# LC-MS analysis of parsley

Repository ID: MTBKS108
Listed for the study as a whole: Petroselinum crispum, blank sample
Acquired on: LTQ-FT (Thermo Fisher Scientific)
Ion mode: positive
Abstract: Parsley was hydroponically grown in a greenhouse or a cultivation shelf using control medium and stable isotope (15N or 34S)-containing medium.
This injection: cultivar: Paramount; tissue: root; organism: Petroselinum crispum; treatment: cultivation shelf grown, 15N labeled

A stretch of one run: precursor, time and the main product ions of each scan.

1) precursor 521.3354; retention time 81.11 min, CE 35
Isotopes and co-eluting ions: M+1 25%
184.9745 <1000>, 503.3954 <612>

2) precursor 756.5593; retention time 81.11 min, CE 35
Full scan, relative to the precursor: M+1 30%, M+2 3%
738.2078 <1000>, 496.3929 <388>, 739.8096 <333>, 500.3416 <319>, 733.2905 <286>, 626.3705 <274>, 555.5012 <272>, 665.3319 <260>, 743.7715 <245>, 603.1804 <233>, 540.5718 <200>, 563.9149 <200>, 637.2520 <200>, 614.3995 <197>, 676.3466 <173>, 366.9873 <161>, 713.9993 <161>, 523.5507 <161>, 492.3169 <151>, 512.3118 <151>, 508.8064 <149>, 624.9759 <149>

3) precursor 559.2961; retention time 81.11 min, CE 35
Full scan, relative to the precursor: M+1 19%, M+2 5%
499.2966 <1000>, 541.3361 <34>

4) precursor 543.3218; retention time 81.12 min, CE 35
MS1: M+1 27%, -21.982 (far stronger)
483.2951 <1000>

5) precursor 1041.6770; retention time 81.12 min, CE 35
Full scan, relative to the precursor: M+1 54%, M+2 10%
522.3763 <1000>, 521.3675 <593>, 504.4951 <326>, 503.4013 <275>, 523.5293 <211>, 705.6795 <126>, 707.4108 <107>, 706.3788 <69>, 535.2836 <49>, 505.5374 <46>, 982.7091 <28>, 704.5964 <24>, 536.2322 <22>, 905.5710 <20>

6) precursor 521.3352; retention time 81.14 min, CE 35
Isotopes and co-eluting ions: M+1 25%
185.0185 <1000>, 503.4080 <641>

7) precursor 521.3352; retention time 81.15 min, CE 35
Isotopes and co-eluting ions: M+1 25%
184.9992 <1000>, 503.4269 <683>, 504.4490 <62>

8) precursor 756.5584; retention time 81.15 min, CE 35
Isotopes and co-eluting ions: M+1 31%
724.1190 <1000>, 500.2682 <448>, 715.4138 <361>, 636.3661 <360>, 331.4073 <349>, 720.3462 <338>, 732.8279 <316>, 738.1735 <302>, 625.6931 <266>, 695.8647 <242>, 627.6636 <232>, 478.4282 <231>, 511.1840 <230>, 414.4135 <207>, 573.5970 <205>, 706.4570 <194>, 577.1641 <170>, 747.0471 <145>, 714.5795 <135>, 474.9299 <122>, 614.4410 <122>, 332.1426 <113>

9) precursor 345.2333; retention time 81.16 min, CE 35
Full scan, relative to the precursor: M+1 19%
327.3056 <1000>, 285.2510 <850>, 201.0185 <472>, 303.2325 <456>, 243.2591 <392>, 219.1264 <268>, 326.3698 <235>, 309.3011 <178>, 267.3006 <86>, 299.2955 <71>, 175.0449 <67>, 187.0379 <65>, 152.9535 <60>, 229.0490 <40>, 249.2220 <34>, 133.0606 <33>, 328.3732 <30>, 173.1656 <30>, 273.2051 <29>, 185.0673 <26>, 280.2286 <26>, 135.1282 <23>

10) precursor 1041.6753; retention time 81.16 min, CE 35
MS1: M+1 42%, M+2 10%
521.3278 <1000>, 522.2955 <943>, 503.3930 <322>, 504.5329 <280>, 523.3776 <215>, 536.4219 <157>, 706.3809 <141>, 1025.2465 <136>, 801.5646 <72>, 913.3086 <54>, 982.4557 <38>, 535.4841 <37>, 645.6078 <35>, 497.3925 <30>, 688.4154 <27>, 983.7233 <27>

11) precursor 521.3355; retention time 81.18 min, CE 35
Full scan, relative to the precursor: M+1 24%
184.9904 <1000>, 503.4028 <630>

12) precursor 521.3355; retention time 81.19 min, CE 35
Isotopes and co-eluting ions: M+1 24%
185.0204 <1000>, 503.3829 <673>

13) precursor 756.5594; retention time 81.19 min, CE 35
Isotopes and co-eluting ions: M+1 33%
496.3994 <1000>, 714.1771 <843>, 737.5142 <689>, 738.4412 <565>, 710.3066 <438>, 741.4693 <335>, 695.7474 <273>, 721.2495 <273>, 327.3579 <273>, 533.2203 <273>, 697.7182 <273>, 715.2026 <254>, 560.3325 <252>, 325.1697 <232>, 522.6759 <190>, 633.6897 <190>

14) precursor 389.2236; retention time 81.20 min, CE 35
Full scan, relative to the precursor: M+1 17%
371.3008 <1000>, 183.0266 <285>, 158.9763 <116>, 215.0231 <112>, 259.2042 <64>, 116.9957 <38>, 131.0157 <36>, 154.9539 <27>, 329.3466 <24>, 343.1573 <21>, 372.4166 <21>

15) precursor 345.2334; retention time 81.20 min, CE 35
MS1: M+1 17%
327.1980 <1000>, 285.2325 <776>, 201.0477 <464>, 303.3200 <356>, 243.2424 <329>, 309.2417 <237>, 219.1259 <226>, 326.2683 <200>, 187.1018 <62>, 299.2706 <60>, 267.2676 <58>, 175.1343 <48>, 152.9207 <42>, 229.0928 <32>, 173.0340 <25>, 132.9915 <24>, 193.1474 <21>

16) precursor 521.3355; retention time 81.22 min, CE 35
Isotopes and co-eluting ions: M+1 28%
185.0238 <1000>, 503.4096 <687>, 504.5023 <27>

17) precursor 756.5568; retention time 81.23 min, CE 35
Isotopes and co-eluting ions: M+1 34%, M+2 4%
738.6925 <1000>, 703.6706 <780>, 500.3809 <665>, 748.0353 <586>, 713.5532 <470>, 710.8655 <449>, 641.1669 <384>, 576.8113 <343>, 739.3525 <315>, 533.1579 <309>, 462.9834 <307>, 652.5394 <272>, 512.1957 <257>, 721.3981 <238>, 496.4381 <237>, 540.6921 <237>, 521.7833 <235>, 515.3868 <217>, 516.1656 <217>, 478.5172 <203>, 724.7156 <200>, 587.3554 <183>

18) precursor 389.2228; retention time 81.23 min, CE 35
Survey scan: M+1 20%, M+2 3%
371.2388 <1000>, 183.0870 <300>, 159.0037 <185>, 259.2060 <89>, 215.0740 <80>, 130.9464 <45>, 370.1797 <44>, 343.2738 <44>, 114.9305 <30>, 372.2606 <26>, 157.0179 <26>, 325.3769 <23>

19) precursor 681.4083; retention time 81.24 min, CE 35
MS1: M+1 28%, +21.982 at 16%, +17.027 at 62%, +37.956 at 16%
301.0381 <1000>, 549.3245 <414>, 663.6454 <301>, 591.9326 <238>, 503.3731 <186>, 648.2173 <156>, 650.7635 <141>, 649.7251 <133>, 619.8431 <126>, 648.9756 <123>, 494.3386 <113>, 543.1405 <112>, 615.8292 <109>, 338.2625 <92>, 248.9396 <91>, 662.3304 <78>, 596.5766 <72>, 565.4307 <71>, 630.7442 <65>, 291.2113 <64>, 651.5350 <64>, 542.1962 <57>

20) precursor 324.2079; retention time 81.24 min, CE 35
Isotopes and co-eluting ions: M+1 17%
268.1583 <1000>, 212.0823 <31>

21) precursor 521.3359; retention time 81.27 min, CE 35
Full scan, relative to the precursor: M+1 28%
185.0080 <1000>, 504.4372 <573>, 505.4224 <401>, 186.0258 <338>, 187.0272 <125>, 503.4406 <33>

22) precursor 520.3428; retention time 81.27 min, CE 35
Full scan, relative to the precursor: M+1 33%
502.4277 <1000>, 184.0114 <550>, 286.3466 <303>, 446.3000 <246>, 501.5322 <172>

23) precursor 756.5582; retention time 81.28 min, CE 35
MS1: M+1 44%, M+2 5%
739.5450 <1000>, 691.5704 <781>, 734.1526 <490>, 732.9465 <400>, 719.8292 <376>, 714.3459 <330>, 736.9120 <328>, 623.3015 <295>, 413.4620 <252>, 681.5423 <251>, 595.1658 <237>, 653.4564 <236>, 748.0135 <227>, 500.7581 <208>, 663.2272 <181>, 698.3171 <181>, 585.6609 <178>, 465.4421 <178>, 501.5383 <178>, 503.4583 <178>, 738.3190 <167>, 569.1665 <164>

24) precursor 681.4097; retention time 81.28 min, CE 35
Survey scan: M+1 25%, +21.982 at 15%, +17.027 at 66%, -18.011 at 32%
549.4175 <1000>, 301.2140 <827>, 663.3943 <808>, 648.5513 <417>, 662.2195 <365>, 635.5150 <333>, 652.3367 <271>, 541.8669 <219>, 416.4419 <210>, 258.2010 <208>, 619.4822 <201>, 596.3915 <188>, 639.6489 <157>, 583.7493 <136>, 532.2641 <125>, 625.8271 <125>, 653.6526 <125>, 362.2371 <119>, 645.1768 <116>, 329.2360 <115>, 507.3630 <115>, 531.1374 <105>

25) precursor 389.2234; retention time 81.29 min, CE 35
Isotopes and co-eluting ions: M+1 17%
371.2635 <1000>, 183.0284 <259>, 158.9797 <146>, 215.1228 <68>, 259.2755 <53>, 131.0668 <44>, 352.3439 <29>, 141.1549 <25>

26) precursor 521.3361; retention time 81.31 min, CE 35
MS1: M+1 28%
185.0005 <1000>, 505.4837 <617>, 504.4402 <386>, 186.0419 <354>, 187.0430 <207>

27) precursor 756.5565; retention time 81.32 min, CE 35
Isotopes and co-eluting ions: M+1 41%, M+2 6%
515.3344 <1000>, 500.4283 <726>, 422.5013 <674>, 496.5911 <525>, 539.5510 <452>, 695.6465 <432>, 740.8970 <427>, 579.9023 <352>, 548.9741 <351>, 574.4659 <328>, 627.6539 <327>, 711.6546 <327>, 739.5317 <326>, 444.5009 <302>, 433.5203 <302>, 487.4345 <302>, 301.2645 <278>, 653.3277 <277>, 557.2325 <277>, 662.7592 <253>, 528.6516 <252>, 660.7549 <230>

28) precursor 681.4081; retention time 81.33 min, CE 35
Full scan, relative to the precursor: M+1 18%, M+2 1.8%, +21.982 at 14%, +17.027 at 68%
301.0579 <1000>, 367.2465 <209>, 616.4921 <196>, 636.2471 <194>, 471.0786 <184>, 637.3697 <167>, 549.2162 <159>, 619.4370 <151>, 640.3494 <137>, 667.0801 <125>, 551.4181 <123>, 662.7001 <102>, 258.1159 <101>, 599.2939 <95>, 520.5125 <94>, 409.2314 <94>, 622.7410 <87>, 606.2667 <87>, 663.5527 <87>, 333.0491 <87>, 567.5777 <83>, 503.5272 <80>

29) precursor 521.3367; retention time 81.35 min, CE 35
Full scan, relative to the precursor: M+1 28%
184.9978 <1000>, 505.4683 <506>, 504.4009 <501>, 186.0697 <325>, 187.0852 <154>

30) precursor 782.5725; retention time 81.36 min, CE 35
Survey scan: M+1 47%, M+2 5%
653.1618 <1000>, 521.0751 <704>, 765.0276 <557>, 575.3917 <501>, 589.2242 <501>, 760.4362 <477>, 766.3951 <379>, 502.4153 <377>, 627.5614 <377>, 637.0204 <377>, 615.3675 <354>, 723.8698 <352>, 619.5037 <336>, 737.8214 <328>, 613.3554 <327>, 683.3674 <327>, 736.9630 <303>, 529.5889 <303>, 525.2894 <302>, 522.4005 <283>, 555.7872 <279>, 539.6005 <278>

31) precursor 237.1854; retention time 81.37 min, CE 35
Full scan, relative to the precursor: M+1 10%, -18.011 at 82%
219.1085 <1000>, 139.0525 <161>, 181.1111 <137>, 161.0909 <126>, 207.0415 <120>, 209.0183 <85>, 179.0707 <74>, 195.9054 <70>, 134.9529 <65>, 122.9907 <62>, 177.1673 <58>, 201.1309 <55>, 136.9632 <34>, 174.8944 <33>, 145.0076 <33>, 121.0663 <24>, 155.0534 <23>, 193.1444 <21>

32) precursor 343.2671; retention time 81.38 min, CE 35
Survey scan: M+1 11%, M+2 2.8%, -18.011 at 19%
325.1292 <1000>, 307.3223 <66>, 247.2691 <32>

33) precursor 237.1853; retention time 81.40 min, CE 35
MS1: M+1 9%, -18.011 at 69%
219.1493 <1000>, 207.1672 <165>, 201.1416 <160>, 209.0081 <91>, 191.1593 <85>, 161.1685 <74>, 180.9709 <62>, 139.1151 <56>, 81.0515 <48>, 179.1015 <38>, 220.1984 <37>, 193.1436 <33>, 148.9946 <33>, 205.1848 <25>, 195.1671 <22>, 108.9583 <21>

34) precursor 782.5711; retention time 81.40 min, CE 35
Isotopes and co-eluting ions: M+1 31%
765.5621 <1000>, 579.4549 <804>, 746.4800 <690>, 774.3790 <436>, 650.6331 <401>, 747.8352 <383>, 607.7195 <346>, 751.4579 <332>, 610.3714 <293>, 706.4448 <274>, 378.3821 <237>, 515.1620 <220>, 667.0705 <202>, 444.2225 <202>, 461.3538 <184>, 597.6064 <184>, 745.3024 <184>, 755.2198 <183>, 641.2506 <169>, 720.6839 <168>, 629.5084 <166>, 649.2364 <166>

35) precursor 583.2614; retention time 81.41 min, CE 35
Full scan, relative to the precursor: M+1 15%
565.3370 <1000>, 507.4046 <688>, 403.3694 <633>, 564.3917 <269>, 259.2968 <226>, 479.1675 <200>, 333.3009 <151>, 435.3817 <146>, 421.3179 <142>, 506.6143 <119>, 291.2557 <82>, 349.3564 <74>, 547.2551 <72>, 519.4567 <71>, 402.7231 <57>, 237.0806 <57>, 523.2151 <57>, 279.1163 <53>, 461.2282 <52>, 573.7150 <48>, 453.3404 <35>, 489.3599 <34>

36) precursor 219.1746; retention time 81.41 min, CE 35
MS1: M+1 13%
201.0634 <1000>, 191.1652 <887>, 144.9998 <502>, 158.9964 <406>, 175.0290 <362>, 177.0799 <311>, 146.9841 <160>, 161.0086 <159>, 163.1161 <127>, 94.9235 <120>, 134.9694 <104>, 109.0165 <102>, 119.0307 <83>, 121.0270 <80>, 133.0325 <65>, 173.1115 <59>, 112.9727 <57>, 149.1476 <54>, 104.9702 <51>, 203.1222 <45>, 106.9437 <37>, 131.0501 <34>

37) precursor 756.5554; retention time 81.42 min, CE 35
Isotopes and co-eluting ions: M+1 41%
741.2700 <1000>, 577.9097 <792>, 748.8490 <780>, 712.3367 <756>, 517.3930 <743>, 534.8367 <446>, 721.5813 <446>, 696.4503 <445>, 673.2828 <409>, 495.4845 <336>, 683.7814 <336>, 382.1564 <334>, 586.4075 <304>, 713.4218 <300>, 496.5733 <263>, 416.1809 <227>

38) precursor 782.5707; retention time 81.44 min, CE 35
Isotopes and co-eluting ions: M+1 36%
539.4913 <1000>, 764.1769 <737>, 588.0135 <713>, 750.7084 <643>, 746.0895 <485>, 723.0265 <482>, 592.7776 <412>, 406.1520 <357>, 578.4478 <304>, 631.1281 <303>, 548.5827 <287>, 523.2023 <286>, 739.0443 <273>, 634.5901 <269>, 610.3644 <234>, 749.6633 <216>, 587.1636 <216>, 409.8804 <215>, 653.4824 <184>, 676.8544 <182>, 766.1696 <181>, 502.5848 <180>

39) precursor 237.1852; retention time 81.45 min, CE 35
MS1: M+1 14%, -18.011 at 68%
219.1586 <1000>, 209.1109 <125>, 206.9891 <103>, 177.2004 <102>, 201.1885 <90>, 179.1624 <79>, 196.0470 <67>, 163.1114 <52>, 191.1230 <51>, 139.0368 <51>, 161.0667 <46>, 174.9938 <40>, 121.0522 <36>, 108.8951 <32>, 135.1480 <29>, 216.1503 <20>

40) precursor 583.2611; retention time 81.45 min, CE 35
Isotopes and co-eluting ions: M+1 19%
565.2462 <1000>, 507.3207 <709>, 403.3098 <524>, 435.3427 <142>, 259.1898 <141>, 333.2891 <120>, 479.3158 <117>, 506.3646 <94>, 421.1037 <70>, 349.3251 <52>, 291.1948 <51>, 489.2891 <47>, 491.5591 <40>, 385.2860 <39>, 313.0747 <35>, 217.0772 <34>, 375.3322 <31>, 307.2347 <29>, 519.4470 <27>, 471.4192 <24>, 525.2713 <23>, 437.2247 <22>

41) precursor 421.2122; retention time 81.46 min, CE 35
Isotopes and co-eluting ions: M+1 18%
403.1621 <1000>, 273.1983 <744>, 375.2169 <356>, 291.2554 <224>, 385.3621 <216>, 393.4030 <138>, 209.0146 <119>, 275.2622 <110>, 359.2299 <100>, 203.1269 <96>, 309.2878 <84>, 191.0066 <84>, 377.3767 <79>, 245.1755 <69>, 211.0002 <66>, 235.1638 <65>, 227.1532 <61>, 193.1208 <61>, 357.3607 <61>, 347.3184 <54>, 237.1467 <53>, 231.1264 <46>

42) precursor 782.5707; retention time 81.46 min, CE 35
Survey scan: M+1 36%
765.6050 <1000>, 751.3318 <632>, 707.6559 <573>, 321.3488 <479>, 694.3359 <405>, 541.2997 <389>, 593.4836 <377>, 631.1216 <361>, 517.7407 <361>, 374.9376 <301>, 774.3501 <290>, 537.4907 <288>, 549.3439 <271>, 453.6917 <257>, 579.4438 <257>, 351.1794 <242>, 568.1006 <241>, 551.6356 <240>, 664.0295 <196>, 632.0488 <185>, 686.2888 <181>, 721.6248 <181>

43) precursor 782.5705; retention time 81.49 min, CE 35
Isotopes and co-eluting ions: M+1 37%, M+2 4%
539.4479 <1000>, 540.4724 <616>, 750.4282 <491>, 722.6210 <260>, 764.6285 <220>, 763.4711 <169>, 406.0252 <151>, 645.2625 <146>, 511.7824 <134>, 473.9071 <128>, 383.1257 <126>, 616.3958 <118>, 693.5812 <111>, 504.1886 <109>, 665.6765 <109>, 765.5975 <101>, 748.7176 <101>, 746.7862 <101>, 521.7275 <93>, 637.5781 <86>, 617.3035 <84>, 753.0890 <76>

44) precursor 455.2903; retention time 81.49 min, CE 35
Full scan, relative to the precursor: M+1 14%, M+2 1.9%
313.3783 <1000>, 437.2866 <83>, 445.9608 <40>, 409.2754 <22>, 383.3060 <20>

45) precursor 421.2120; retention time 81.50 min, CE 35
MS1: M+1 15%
403.2177 <1000>, 273.1381 <752>, 375.3097 <322>, 385.2847 <248>, 291.0619 <199>, 357.2792 <131>, 275.0576 <115>, 208.9457 <111>, 191.0586 <105>, 393.3252 <103>, 211.0444 <87>, 251.0386 <81>, 359.3390 <69>, 341.3414 <66>, 227.1264 <65>, 162.9775 <63>, 237.0786 <60>, 309.2905 <58>, 245.1986 <56>, 339.3241 <46>, 329.1866 <43>, 193.0776 <41>

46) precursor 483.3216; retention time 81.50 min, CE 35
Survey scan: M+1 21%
465.4093 <1000>, 184.9956 <358>

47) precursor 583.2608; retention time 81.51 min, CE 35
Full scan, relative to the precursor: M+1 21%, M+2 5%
565.1921 <1000>, 507.3979 <478>, 403.3342 <465>, 491.3749 <120>, 479.3126 <117>, 435.3815 <116>, 333.2488 <107>, 259.1981 <106>, 506.7845 <98>, 421.3742 <79>, 349.2280 <69>, 291.2240 <47>, 317.2234 <41>, 461.2751 <40>, 402.6937 <34>, 523.2814 <32>, 279.1020 <30>, 443.2053 <24>, 365.1458 <22>, 521.2703 <22>, 209.0323 <22>

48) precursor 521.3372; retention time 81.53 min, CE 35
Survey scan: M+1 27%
184.9609 <1000>, 503.3965 <650>, 489.3076 <41>

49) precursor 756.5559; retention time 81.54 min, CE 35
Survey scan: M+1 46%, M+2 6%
738.5502 <1000>, 737.8693 <964>, 723.4601 <672>, 322.1892 <626>, 608.2805 <554>, 726.6967 <482>, 711.8694 <407>, 504.3753 <362>, 617.8898 <341>, 692.5207 <337>, 652.3467 <313>, 643.8749 <289>, 515.3817 <288>, 496.3348 <266>, 696.1915 <242>, 500.3661 <242>, 373.0202 <218>, 724.0734 <216>, 725.6722 <195>, 625.3239 <194>, 714.1175 <194>, 372.3905 <193>

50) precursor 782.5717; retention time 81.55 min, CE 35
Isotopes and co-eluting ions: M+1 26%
539.4198 <1000>, 540.5642 <292>, 763.8217 <254>, 752.3889 <176>, 750.5065 <129>, 764.7009 <120>, 739.0981 <113>, 749.7377 <106>, 737.6725 <106>, 502.3467 <99>, 503.5439 <81>, 527.1316 <76>, 309.0581 <68>, 504.6152 <63>, 719.1609 <54>, 641.5880 <50>, 327.2788 <45>, 716.5716 <41>, 684.5309 <41>, 728.7145 <41>, 719.9493 <36>, 599.7463 <36>

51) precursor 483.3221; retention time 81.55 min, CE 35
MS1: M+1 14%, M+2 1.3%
465.3658 <1000>, 185.0249 <310>

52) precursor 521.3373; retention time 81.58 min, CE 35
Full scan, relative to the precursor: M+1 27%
184.9893 <1000>, 503.4496 <684>, 489.2411 <48>

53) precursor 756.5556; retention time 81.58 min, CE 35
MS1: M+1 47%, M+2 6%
478.6585 <1000>, 738.4698 <771>, 696.2636 <658>, 569.2721 <629>, 610.2313 <584>, 715.2925 <573>, 500.5826 <544>, 723.4538 <515>, 502.8636 <458>, 615.3307 <402>, 695.3163 <401>, 731.3759 <401>, 653.8494 <373>, 614.5610 <355>, 590.4819 <350>, 496.5981 <345>, 556.3354 <344>, 682.5608 <344>, 746.4549 <344>, 656.4196 <316>, 290.9769 <316>, 306.2735 <316>

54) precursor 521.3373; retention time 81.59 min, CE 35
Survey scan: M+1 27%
184.9696 <1000>, 504.4879 <602>, 503.4698 <230>, 186.0585 <190>, 490.3940 <53>

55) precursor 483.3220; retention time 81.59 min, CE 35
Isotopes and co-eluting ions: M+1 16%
465.3835 <1000>, 185.0101 <415>

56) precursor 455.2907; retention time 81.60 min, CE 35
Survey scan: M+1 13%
313.2977 <1000>, 437.2101 <75>

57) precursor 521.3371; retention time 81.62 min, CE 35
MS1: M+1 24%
184.9513 <1000>, 503.3697 <626>, 489.3461 <55>

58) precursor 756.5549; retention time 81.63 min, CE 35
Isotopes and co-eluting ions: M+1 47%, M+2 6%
737.7540 <1000>, 663.7653 <299>, 477.7339 <278>, 437.3489 <195>, 603.4401 <189>, 662.3552 <179>, 619.7689 <172>, 500.3868 <170>, 514.2902 <170>, 736.3214 <170>, 713.6962 <162>, 311.2746 <154>, 595.4363 <153>, 641.9717 <145>, 632.1081 <136>, 692.0686 <128>, 443.6699 <120>, 521.2798 <119>, 710.5336 <111>, 478.3687 <105>, 222.9983 <103>, 439.3383 <103>

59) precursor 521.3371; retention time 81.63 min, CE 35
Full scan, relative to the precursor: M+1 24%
184.9718 <1000>, 504.4116 <562>, 503.3641 <221>, 186.0537 <169>, 490.3509 <39>

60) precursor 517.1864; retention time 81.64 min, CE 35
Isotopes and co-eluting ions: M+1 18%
323.1409 <1000>, 498.5093 <230>, 291.2667 <187>, 326.1130 <116>, 489.2420 <99>, 443.5397 <88>, 192.9759 <65>, 509.1558 <60>, 454.9406 <60>, 284.2502 <54>, 270.9098 <51>, 471.0908 <49>, 367.1434 <48>, 199.1057 <48>, 382.1818 <43>, 475.5445 <43>, 482.0507 <43>, 478.3297 <40>, 480.8862 <40>, 232.9175 <34>, 343.2455 <34>, 335.2307 <34>

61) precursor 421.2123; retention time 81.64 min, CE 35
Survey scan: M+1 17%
273.1214 <1000>, 403.1982 <884>, 375.3806 <349>, 385.2672 <306>, 291.2361 <290>, 357.3250 <182>, 208.9637 <167>, 245.2377 <123>, 393.2752 <118>, 190.9852 <113>, 341.2548 <103>, 309.2100 <84>, 226.0380 <80>, 235.1353 <75>, 251.1667 <73>, 377.3431 <72>, 227.1718 <60>, 359.2300 <60>, 275.1703 <59>, 153.1246 <58>, 222.9139 <56>, 189.0191 <55>

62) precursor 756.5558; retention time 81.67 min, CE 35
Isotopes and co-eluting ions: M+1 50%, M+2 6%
495.7384 <1000>, 738.7710 <980>, 701.3541 <528>, 596.9264 <378>, 496.5270 <375>, 723.3464 <323>, 666.4492 <321>, 549.3320 <305>, 713.7087 <283>, 725.7437 <265>, 614.1091 <265>, 518.5856 <246>, 686.3399 <246>, 497.4972 <246>, 478.1364 <246>, 659.7983 <245>, 515.2712 <227>, 523.5285 <227>, 635.2112 <226>, 729.9367 <209>, 356.2711 <209>, 639.1873 <208>

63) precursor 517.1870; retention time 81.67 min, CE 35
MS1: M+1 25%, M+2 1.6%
323.1904 <1000>, 291.2331 <296>, 499.3994 <137>, 421.4359 <48>, 281.0883 <47>, 329.2422 <46>, 494.1187 <37>, 161.0323 <35>, 487.2564 <29>, 471.1689 <29>, 413.4382 <27>, 481.4734 <27>, 507.8619 <25>, 472.0473 <25>, 352.0490 <23>, 395.2405 <21>, 312.1085 <21>
